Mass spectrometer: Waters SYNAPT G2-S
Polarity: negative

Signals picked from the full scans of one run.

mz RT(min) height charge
232.975 11.17 1.0e2 -
145.051 11.19 8.7e1 -
174.992 11.21 1.3e2 -
232.926 11.27 1.7e2 -
218.006 11.27 1.1e2 -
116.972 11.27 1.5e2 -
183.066 11.27 1.6e2 -
174.992 11.28 1.7e2 -
284.268 11.28 8.9e1 -
201.024 11.42 1.4e2 -
223.027 11.42 1.1e2 -
178.052 11.44 1.2e2 -
232.923 11.48 1.0e2 -
284.270 11.49 9.2e1 -
154.948 11.51 1.5e2 -
59.014 11.52 1.5e2 -
284.267 11.52 6.8e1 -
218.008 11.53 1.5e2 -
145.051 11.55 1.2e2 -
218.007 11.57 1.6e2 -
154.947 11.58 1.2e2 -
201.026 11.64 1.2e2 -
82.954 11.64 1.7e2 -
284.269 11.67 9.6e1 -
218.007 11.74 1.8e2 -
59.013 11.74 1.5e2 -
154.948 11.75 1.4e2 -
183.067 11.77 1.2e2 -
173.014 11.81 1.7e2 -
59.014 11.85 1.5e2 -
145.050 11.86 7.7e1 -
223.028 11.87 1.5e2 -
183.065 11.89 1.3e2 -
201.025 11.89 1.0e2 -
232.976 11.92 1.1e2 -
59.013 11.94 7.6e1 -
183.067 11.97 1.0e2 -
59.014 11.98 1.4e2 -
174.992 12.00 1.3e2 -
183.066 12.03 1.0e2 -
232.975 12.06 1.2e2 -
223.030 12.06 1.1e2 -
232.925 12.07 1.5e2 -
154.948 12.08 1.3e2 -
232.923 12.10 1.4e2 -
59.013 12.11 1.3e2 -
223.029 12.16 1.6e2 -
183.067 12.16 1.3e2 -
232.924 12.18 1.4e2 -
183.067 12.20 9.3e1 -
116.972 12.22 1.6e2 -
232.975 12.24 9.0e1 -
232.923 12.26 1.1e2 -
232.926 12.28 1.1e2 -
218.007 12.30 1.7e2 -
223.030 12.32 1.6e2 -
183.067 12.32 7.3e1 -
174.992 12.36 7.4e1 -
201.025 12.37 1.2e2 -
218.006 12.43 1.6e2 -
232.924 12.44 1.2e2 -
232.975 12.45 9.5e1 -
299.008 12.48 9.0e1 -
232.922 12.49 1.4e2 -
59.013 12.50 1.6e2 -
284.267 12.50 1.1e2 -
116.973 12.50 1.3e2 -
173.014 12.51 1.2e2 -
145.052 12.52 1.1e2 -
201.025 12.52 1.1e2 -
201.026 12.56 1.2e2 -
59.014 12.59 1.5e2 -
223.030 12.61 1.5e2 -
174.992 12.62 7.1e1 -
232.976 12.63 1.2e2 -
183.067 12.64 9.6e1 -
82.954 12.65 1.5e2 -
223.028 12.66 1.1e2 -
116.972 12.74 1.7e2 -
59.014 12.74 9.8e1 -
223.029 12.75 1.2e2 -
183.066 12.76 1.6e2 -
174.993 12.77 8.7e1 -
218.006 12.81 1.5e2 -
84.951 12.85 1.0e2 -
174.991 12.86 1.7e2 -
173.013 12.86 1.2e2 -
59.013 12.87 1.7e2 -
223.028 12.87 1.5e2 -
173.013 12.94 7.8e1 -
116.972 12.98 1.5e2 -
232.976 13.05 1.0e2 -
232.923 13.06 1.3e2 -
59.014 13.08 1.5e2 -
92.928 13.10 1.4e2 -
116.972 13.10 1.0e2 -
59.014 13.11 1.4e2 -
183.066 13.11 1.2e2 -
174.993 13.13 1.1e2 -
218.007 13.14 1.3e2 -
